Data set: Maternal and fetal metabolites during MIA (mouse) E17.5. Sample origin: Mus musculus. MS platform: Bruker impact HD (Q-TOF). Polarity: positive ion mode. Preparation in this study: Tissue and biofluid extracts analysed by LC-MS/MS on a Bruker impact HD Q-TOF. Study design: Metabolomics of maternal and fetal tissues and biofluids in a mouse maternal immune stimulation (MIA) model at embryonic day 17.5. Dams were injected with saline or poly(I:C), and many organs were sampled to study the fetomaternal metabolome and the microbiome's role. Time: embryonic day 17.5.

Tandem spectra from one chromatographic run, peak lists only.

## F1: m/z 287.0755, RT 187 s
strong (>30%): 112.0490 136.0602
medium (5-30%): 97.0268 113.0517 137.0623
weak (<5%): 119.0347 287.0740

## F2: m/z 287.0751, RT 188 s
strong (>30%): 112.0491 136.0601
medium (5-30%): 97.0269 137.0619
weak (<5%): 98.0305 113.0514 119.0326 129.1022 232.0841 287.0738

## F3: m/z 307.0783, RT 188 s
strong (>30%): 136.0603 152.0553
medium (5-30%): 97.0272 112.0494 129.1003 135.0284 153.0575 249.0348
weak (<5%): 84.0795 86.0960 110.0361 110.0690 113.0489 119.0365 130.0648 132.0823 133.0102 136.0295 137.0622 143.0005 156.0738 167.0782 181.1075 185.0556 215.9717 226.1501 232.0844 247.9729 250.0893 258.0383 265.9818 268.1067 271.1718 282.9870 305.1531 305.1707

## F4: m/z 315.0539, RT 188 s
strong (>30%): 152.0550
medium (5-30%): 97.0275 135.0276 136.0625 153.0580 201.1263 203.1013 228.1579 250.0971 253.9436 286.9837 298.1589 306.0292 306.6707 309.1833
weak (<5%): 98.9713 102.0740 104.0530 155.0775 159.1101 166.0600 185.0923 196.1248 208.0622 219.0623 236.8046 237.1342 258.0207 261.1366 271.1068 271.1494 272.1664 281.9528 294.1852 306.1926 309.0498

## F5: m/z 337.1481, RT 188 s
strong (>30%): 120.0786 136.0614 177.1013 205.0993 249.0273 315.0551
medium (5-30%): 84.0446 86.0620 129.0985 133.0584 136.9307 137.0670 152.0416 152.0555 156.0736 173.0939 187.0688 188.0717 206.1080 223.1363 229.9616 247.9749 250.0912 250.9062 258.0424 262.1176 265.9847 286.9834 298.1551 305.9786 306.0450 306.2617 306.6744 316.0435 324.0603 337.1468

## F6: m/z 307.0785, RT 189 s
strong (>30%): 136.0605 152.0548
medium (5-30%): 97.0266 135.0299 137.0617 153.0571
weak (<5%): 85.0255 110.0328 119.0343 136.0286 150.0605 249.0314 250.0921 268.1025 269.1039 283.9931 305.1750 307.0805

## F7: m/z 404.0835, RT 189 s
strong (>30%): 136.0605 348.0674 380.1314
medium (5-30%): 104.9147 115.0482 130.0877 132.0484 142.0862 151.9807 152.0559 173.0914 174.0195 180.0485 200.0993 233.1525 250.0829 259.1115 278.0606 280.0695 305.9758 307.0867 310.0388 312.1183 318.0642 327.2054 330.0579 330.7713 361.9992 363.1978 381.0909 381.1310 393.6789 394.7010 402.1658 402.3138
weak (<5%): 86.0945

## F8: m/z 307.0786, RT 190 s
strong (>30%): 136.0603 152.0552
medium (5-30%): 97.0268 135.0291 137.0627 153.0571
weak (<5%): 112.0482 119.0340 250.0941 268.1025 307.0777

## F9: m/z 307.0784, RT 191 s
strong (>30%): 136.0603 152.0551
medium (5-30%): 97.0257 112.0480 135.0285 153.0353 153.0573
weak (<5%): 110.0340 110.0691 119.0344 120.0095 137.0515 145.0609 150.0574 156.0760 195.0005 211.0626 216.0338 218.0505 232.0804 250.0912 265.1374 268.1023 276.1423 277.7134 284.7812 284.9881 305.1530 305.1789 307.0825

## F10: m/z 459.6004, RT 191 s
strong (>30%): 112.0488 136.0604 152.0554 180.0853
medium (5-30%): 97.0263 129.1008 135.0274 164.0579 313.1364 327.0903 348.0718 349.0757 384.0841 457.2505 457.7375
weak (<5%): 98.0332 113.0541 137.0623 152.0880 153.0566 169.0934 175.1182 180.0534 181.0877 234.1761 324.0591 330.0544 418.2024 444.0897 449.8968 452.7498 454.4449 457.6572

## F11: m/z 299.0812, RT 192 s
strong (>30%): 136.0603 299.0813
medium (5-30%): 97.0266 137.0627
weak (<5%): 112.0482 119.0347 187.1070 250.0920 268.1035 297.1441

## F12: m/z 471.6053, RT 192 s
strong (>30%): 136.0598 152.0547
medium (5-30%): 97.0275 135.0278 137.0626 330.0586 348.0671 396.0811
weak (<5%): 110.0684 127.0831 153.0588 176.9927 187.1427 200.0999 212.1008 214.1242 215.1343 227.1040 244.0922 250.0932 268.1009 282.7263 331.0669 358.0354 428.0331 450.2282 462.1002 469.2535 469.8946

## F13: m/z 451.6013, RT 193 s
strong (>30%): 112.0492 136.0600
medium (5-30%): 97.0281 137.0648 330.0558 348.0686
weak (<5%): 85.8968 119.0323 129.1035 152.0543 172.1157 176.9866 232.0831 244.0924 250.9594 261.1169 312.0408 349.0603 381.9096 396.0855 414.1880 419.1051 432.1943 443.6942 444.0906 444.9214 449.0396 449.2453 449.7462 450.0564

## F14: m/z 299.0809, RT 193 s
strong (>30%): 136.0602 299.0819
medium (5-30%): 97.0262 297.1399
weak (<5%): 86.0948 101.0631 112.0483 119.0297 126.0527 129.1020 131.0842 137.0465 137.0648 153.0473 180.0777 187.1087 188.1042 192.1011 210.1110 213.0129 233.0872 235.1595 253.1248 255.1301 268.1031 269.1000 287.1693 288.1604

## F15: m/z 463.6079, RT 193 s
strong (>30%): 136.0603
medium (5-30%): 137.0629 152.0551 330.0592 348.0693 396.0826 461.2430 462.0985
weak (<5%): 97.0245 98.0310 119.0347 129.1001 135.0283 158.0949 176.9904 201.0821 226.1152 230.1205 250.0902 252.0715 268.1024 269.1060 280.1369 292.1266 314.1393 349.0714 383.1958 385.6736 409.7090 437.1999 438.7032 444.0917 454.2098 459.2565 460.7052

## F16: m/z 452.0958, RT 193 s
strong (>30%): 136.0600
medium (5-30%): 97.0275 112.0496 452.0919
weak (<5%): 86.0957 113.0287 119.0333 120.0821 137.0601 152.0569 193.0526 195.0726 198.0842 207.1242 209.0905 238.0827 247.1564 267.1021 274.0981 309.0309 329.9662 330.0551 331.0662 348.0693 382.6663 384.0704 395.0548 405.2824 407.4821 431.9676 443.9079 444.0846 450.1867

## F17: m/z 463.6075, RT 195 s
strong (>30%): 136.0606
medium (5-30%): 85.0467 97.0280 112.0498 129.0630 129.0996 132.0753 132.1003 133.0635 135.0280 137.0623 152.0555 155.0771 173.0984 174.0585 180.0890 187.1419 190.0453 197.1252 205.0719 231.1254 235.1492 251.1562 252.0693 268.1049 294.1562 314.1477 330.0568 331.1216 348.0706 390.7096 460.7359 461.1958 461.2442 461.2917 461.8995

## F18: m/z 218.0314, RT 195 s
strong (>30%): 98.9747 116.9830 158.9959 177.0049
medium (5-30%): 91.0526 95.0492 117.9949 129.1044 131.9734 132.0725 133.0827 133.9612 134.9591 134.9905 140.0079 142.9636 147.1028 155.9749 156.0697 157.1304 157.8056 158.1458 159.0940 165.9689 173.0758 173.0931 175.1134 176.0128 176.9479 185.1203 192.9540 195.0109 199.1410 200.0770 206.0746 213.1216

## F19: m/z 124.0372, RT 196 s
strong (>30%): 124.0385
medium (5-30%): 113.9609
weak (<5%): 78.0272 90.9472 106.0256

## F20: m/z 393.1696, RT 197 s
strong (>30%): 86.0953 393.1655
medium (5-30%): 110.0693 116.0715 120.0824 129.0995 130.0565 136.0574 141.0997 157.0599 157.0932 159.0834 169.0960 171.0661 190.0518 199.0781 200.0700 213.1166 225.0939 226.1546 300.1384 323.6712 334.1438 338.8820 350.0396 354.7070 359.0652 364.1518 365.1621 376.7080 383.1866 384.7074 390.2143 390.7132 391.1798 391.2276

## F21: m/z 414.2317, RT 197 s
strong (>30%): 86.0960 102.0564 104.0517 129.1010 136.0637 155.0795 169.0945 173.0898 187.1003 188.1048 198.1300 199.1083 201.0858 205.0961 208.1080 215.1391 226.1559 235.1195 256.1323 271.1735 279.1096 353.6816 362.8588 363.1976 385.2145 389.8703 394.8561 409.8915 411.7175 411.9050 412.1653 412.2183

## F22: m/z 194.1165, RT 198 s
strong (>30%): 86.0993 132.0992 135.0400 194.1179
medium (5-30%): 112.0764 118.0773 120.0776 123.9691 127.9451 129.0656 130.9606 133.0114 147.1080 150.9685 151.0455 153.9758 160.8228 162.0370 163.0359 167.1545 169.9903 171.0212 171.0375 171.9858 173.9826
weak (<5%): 141.0070

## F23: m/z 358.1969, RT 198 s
strong (>30%): 86.0937 120.0834 129.0693 129.0992 130.0463 136.0613 147.0461 157.0598 165.0972 213.1375 215.0827 215.1383 216.1333 226.1479 227.1729 245.1131 284.1306 310.1737 318.1366 320.7839 325.1954 333.1748 339.1953 341.3643 349.7018 350.1871 353.1969 353.6695 353.8604 356.2039 356.2273 356.6801

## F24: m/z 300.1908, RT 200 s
strong (>30%): 86.0964 127.0851 129.1014 187.1040 300.1899
medium (5-30%): 84.0768 96.0354 116.0671 120.0092 120.0812 136.0587 140.0812 147.0771 155.0794 156.0749 175.1156 176.1206 177.0988 194.1076 195.1185 211.1462 225.1047 233.0670 238.0624 243.1176 254.0607 254.1547 264.1650 266.1681 268.0707 270.1363 271.1414 286.8069 294.8575 297.9129 298.6814

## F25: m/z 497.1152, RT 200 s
strong (>30%): 136.0612 141.0989 269.1179 348.0656 428.0312 495.2394 497.1209
medium (5-30%): 84.0384 116.0788 120.0830 129.1054 159.0544 169.0995 186.0994 189.0838 212.1344 213.0812 215.1377 227.1052 237.0305 252.0840 258.1468 259.0926 285.1988 286.1484 298.1384 328.1706 353.1416 401.2095 402.2084 429.0405 452.7170 469.2453 477.7369 494.2511 494.4793

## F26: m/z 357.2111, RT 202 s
strong (>30%): 84.0824 86.0937 120.0800 129.1002 136.0576 136.0774 245.1122 268.1622 340.1879 355.1810 357.2106
medium (5-30%): 110.0694 142.1040 148.0605 155.0797 159.0717 169.0976 175.1173 195.1050 209.0915 226.1179 228.0965 244.1628 253.1416 258.1510 272.1975 280.1672 293.1487 298.6823 300.0508 333.2263 342.1588 347.6983 352.4350 353.1861 355.2106

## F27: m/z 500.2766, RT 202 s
strong (>30%): 129.1005 136.0624 215.1412 497.7267 498.2243 498.2587 498.7446 500.2794
medium (5-30%): 84.0785 86.0931 96.0454 102.0560 116.0671 133.0553 153.1024 155.0780 185.0518 187.1066 189.0953 218.1578 226.1228 231.0926 247.1124 352.2149 358.2121 400.2473 401.2183 410.2115 423.1555 428.2441 429.6963 450.1548 486.7596 497.6925 497.9247 498.3424

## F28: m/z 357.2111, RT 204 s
strong (>30%): 155.0798 357.2098
medium (5-30%): 84.0414 86.0940 88.0382 110.0748 127.0851 129.1012 132.1019 136.0649 147.0764 147.1078 159.0805 169.0948 174.0957 180.1105 181.0958 201.1219 229.1511 244.1624 245.1152 268.1610 269.0922 291.8178 298.0997 299.1712 320.6856 332.8488 339.2012 340.1880 341.1871 348.1377 352.8675 354.8070 355.1973 355.7098

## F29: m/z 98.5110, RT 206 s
strong (>30%): 98.5090
medium (5-30%): 82.9955 87.0017

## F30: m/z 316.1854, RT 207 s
strong (>30%): 215.1390 229.1554 316.1846
medium (5-30%): 84.0466 86.0948 87.0356 87.0971 102.0499 104.0519 110.0689 120.0774 124.0772 129.1003 130.0629 132.0994 136.0573 143.1163 150.0591 155.9825 156.0743 169.0978 173.1277 175.1105 193.9834 197.0888 201.1182 212.0957 214.0994 230.1528 247.1243 256.1762 279.1786 289.0983 295.1461 314.2023

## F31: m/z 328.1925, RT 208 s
strong (>30%): 86.0933 203.1020 213.1440 326.0358
medium (5-30%): 84.0795 123.0849 129.1010 136.0731 137.0587 143.1192 164.1133 175.1241 183.1487 184.1113 185.0963 195.0774 204.1031 208.0993 212.1362 220.0285 233.0347 243.1462 260.0217 261.0252 264.0106 272.1668 276.0012 279.9933 295.0177 308.0258 310.6803 311.9265 319.1872 319.6870 325.1911 328.1919

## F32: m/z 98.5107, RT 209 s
strong (>30%): 77.9973 87.0046 96.0081

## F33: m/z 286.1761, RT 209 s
strong (>30%): 185.0101 221.0309 286.1764
medium (5-30%): 84.0814 116.9761 118.0635 127.0864 129.1011 132.1005 136.0667 143.1135 155.0760 172.1496 203.0179 225.0081 227.0439 229.1556 238.0728 240.0849 243.0246 251.1199 253.1405 258.0782 262.0477 263.0419 267.1912 276.1580 279.1580 283.1877

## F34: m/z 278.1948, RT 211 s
strong (>30%): 86.0943 215.1355 278.1958
medium (5-30%): 84.0786 98.9753 123.0288 129.0993 132.0697 149.0806 157.1320 158.9952 171.0697 174.0011 175.1233 197.1279 201.1183 211.1494 212.1336 232.9686 235.9601 243.1082 244.0460 244.1557 255.1525 255.1847 261.1306 266.1122 267.1270 276.1604

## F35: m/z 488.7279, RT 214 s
strong (>30%): 120.0784 215.1387 488.7276
medium (5-30%): 86.0937 129.1001 147.0765 155.0848 159.0812 171.1106 185.0901 203.0990 221.0908 272.1179 276.1346 285.1229 306.1405 325.1640 343.2097 347.1657 365.1664 393.2319 424.7029 428.8172 443.2078 449.2033 457.1992 458.2275 471.2067 479.7426 485.7546 485.9301 486.2320 486.2772 486.5908 486.6861 486.7387

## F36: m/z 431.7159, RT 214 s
strong (>30%): 120.0799 129.1001 131.0803 136.0600 229.1500 245.1069 356.2333 423.7047 429.2197 429.2601 429.9041 431.7202
medium (5-30%): 86.0955 101.0716 106.0479 130.0673 143.1135 156.0750 166.0479 173.0907 187.1052 209.0916 213.1485 215.1369 227.1033 297.0720 308.1633 325.1843 359.8699 385.2006 424.4777 424.7322 426.2125

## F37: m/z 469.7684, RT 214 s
strong (>30%): 129.1008 215.1366 460.7646 461.2630 468.2418 469.7701
medium (5-30%): 84.0449 86.0932 102.0520 136.0773 143.1152 148.0566 159.0756 169.1313 183.1110 183.1520 197.1244 201.0846 217.0775 228.1341 258.1436 267.1060 274.1408 340.0598 354.1774 356.2111 358.2023 390.0901 415.2028 457.9659 459.2135 460.2191 467.1774 467.2679 467.7075 467.7561

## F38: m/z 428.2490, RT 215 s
strong (>30%): 87.0526 104.0519 116.0694 126.0888 127.0865 129.1017 130.0489 130.0827 136.0731 153.0622 155.0813 161.0934 169.0902 169.1331 171.1127 172.1029 186.1262 191.0836 197.1273 229.1550 231.1155 243.1482 244.1270 268.1595 339.1830 369.2558 406.7315 410.2437 426.2297 426.4756 426.6985 426.7281
medium (5-30%): 201.1219 215.1376 394.1803 422.7127

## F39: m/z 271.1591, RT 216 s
strong (>30%): 120.0794
medium (5-30%): 84.0761 110.0681 121.0796 129.1007 141.0666 156.0741 159.0754 169.1300 214.1241 242.1807 264.1617 271.1578
weak (<5%): 94.0670 102.0520 103.0508 141.1015 160.0786 172.1111 179.0853 187.0742 197.1288 211.1462 212.0562 212.1339 217.1329 222.1318 235.1271 246.1792 253.0701

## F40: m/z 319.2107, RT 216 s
strong (>30%): 110.0709 160.0414 319.2122
medium (5-30%): 84.0783 86.0945 86.9937 87.0940 104.0513 104.0734 114.0392 119.0458 120.0771 121.0809 127.0844 129.1035 156.0716 173.0715 175.1180 212.1034 215.1387 234.1344 239.1323 265.0942 271.1695 287.1515 299.3585 313.1183 316.2043 317.0868 317.1573 317.6884
